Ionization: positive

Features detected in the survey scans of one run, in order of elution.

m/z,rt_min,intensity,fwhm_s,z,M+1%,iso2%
499.402,17.08,1.3e2,24,-,-,-
533.471,17.08,1.3e2,22,-,-,-
657.560,17.08,1.2e2,8,-,-,-
505.443,17.08,1.1e2,12,-,-,-
447.359,17.08,1.1e2,16,-,-,-
501.406,17.08,1.1e2,19,-,-,-
540.545,17.08,1.0e2,7,-,-,-
712.625,17.08,1.0e2,7,-,-,-
476.410,17.08,1.0e2,20,-,-,-
541.442,17.08,1.0e2,12,-,-,-
595.590,17.08,9.9e1,5,-,-,-
652.657,17.08,9.9e1,6,-,-,-
672.532,17.08,9.5e1,6,-,-,-
540.439,17.08,8.9e1,4,-,-,-
621.609,17.08,8.9e1,8,-,-,-
725.608,17.08,5.9e1,6,-,-,-
182.192,17.08,4.3e1,8,-,-,-
612.519,17.09,1.3e2,9,-,-,-
587.499,17.09,1.3e2,9,-,-,-
613.528,17.09,1.2e2,9,-,-,-
597.503,17.09,1.0e2,12,-,-,-
567.564,17.09,9.1e1,3,-,-,-
744.587,17.09,8.9e1,11,1,76,-
516.430,17.09,8.4e1,26,-,-,-
435.361,17.09,8.2e1,5,-,-,-
790.610,17.09,7.8e1,8,-,-,-
537.171,17.09,7.1e1,10,-,-,-
738.643,17.09,6.0e1,4,-,-,-
646.614,17.10,1.3e2,4,-,-,-
491.421,17.10,1.3e2,15,-,-,-
626.549,17.10,1.2e2,6,-,-,-
449.379,17.10,1.2e2,33,-,-,-
441.371,17.10,1.1e2,5,-,-,-
478.422,17.10,8.7e1,9,-,-,-
788.622,17.10,7.2e1,4,-,-,-
421.352,17.10,6.9e1,29,-,-,-
637.541,17.10,6.4e1,4,-,-,-
702.682,17.10,5.9e1,8,-,-,-
693.685,17.10,5.1e1,5,-,-,-
444.341,17.10,4.8e1,3,-,-,-
458.365,17.10,4.2e1,6,-,-,-
670.586,17.11,1.1e2,6,-,-,-
685.578,17.11,1.1e2,5,-,-,-
490.422,17.11,1.0e2,14,-,-,-
425.372,17.11,8.2e1,5,-,-,-
381.320,17.11,8.1e1,22,-,-,-
488.394,17.11,7.7e1,4,-,-,-
448.378,17.11,7.6e1,17,-,-,-
638.650,17.11,7.3e1,4,-,-,-
688.535,17.11,6.9e1,7,-,-,-
597.604,17.11,6.6e1,8,-,-,-
291.253,17.11,5.5e1,11,-,-,-
639.640,17.11,4.0e1,4,-,-,-
629.542,17.12,1.1e2,9,-,-,-
504.444,17.12,1.0e2,9,-,-,-
411.356,17.12,9.2e1,42,-,-,-
436.382,17.12,8.1e1,5,-,-,-
422.369,17.12,7.0e1,13,-,-,-
409.358,17.12,6.1e1,4,-,-,-
416.300,17.12,3.9e1,5,-,-,-
451.390,17.12,1.3e2,10,-,-,-
684.583,17.12,1.3e2,8,-,-,-
335.278,17.12,1.3e2,81,-,-,-
560.507,17.12,1.2e2,13,-,-,-
480.432,17.12,1.2e2,10,-,-,-
366.317,17.12,1.2e2,8,-,-,-
545.462,17.12,1.2e2,4,-,-,-
273.167,17.12,1.1e2,12,-,-,-
635.607,17.12,1.1e2,4,-,-,-
478.417,17.12,1.0e2,7,-,-,-
504.434,17.12,1.0e2,6,-,-,-
544.467,17.12,1.0e2,22,-,-,-
639.536,17.12,8.5e1,3,-,-,-
457.350,17.12,5.6e1,7,-,-,-
612.183,17.12,5.6e1,16,-,-,-
368.307,17.12,5.1e1,3,-,-,-
716.706,17.12,3.8e1,4,-,-,-
382.327,17.12,3.7e1,3,-,-,-
465.406,17.13,1.2e2,23,-,-,-
481.442,17.13,9.6e1,7,-,-,-
437.375,17.13,9.4e1,7,-,-,-
567.452,17.13,7.4e1,4,-,-,-
381.325,17.13,6.8e1,5,-,-,-
690.674,17.13,6.6e1,4,-,-,-
718.578,17.13,6.3e1,3,-,-,-
789.606,17.13,5.7e1,8,-,-,-
568.479,17.14,1.2e2,9,-,-,-
459.348,17.14,1.2e2,10,-,-,-
475.395,17.14,1.1e2,18,-,-,-
102.091,17.14,7.4e1,35,-,-,-
553.451,17.14,7.0e1,5,-,-,-
355.286,17.14,5.6e1,13,-,-,-
768.691,17.14,5.4e1,5,-,-,-
427.303,17.14,4.9e1,4,-,-,-
642.568,17.15,1.3e2,10,-,-,-
492.444,17.15,1.1e2,6,-,-,-
393.314,17.15,1.0e2,26,-,-,-
605.573,17.15,1.0e2,7,-,-,-
581.483,17.15,8.6e1,6,-,-,-
394.338,17.15,8.5e1,26,-,-,-
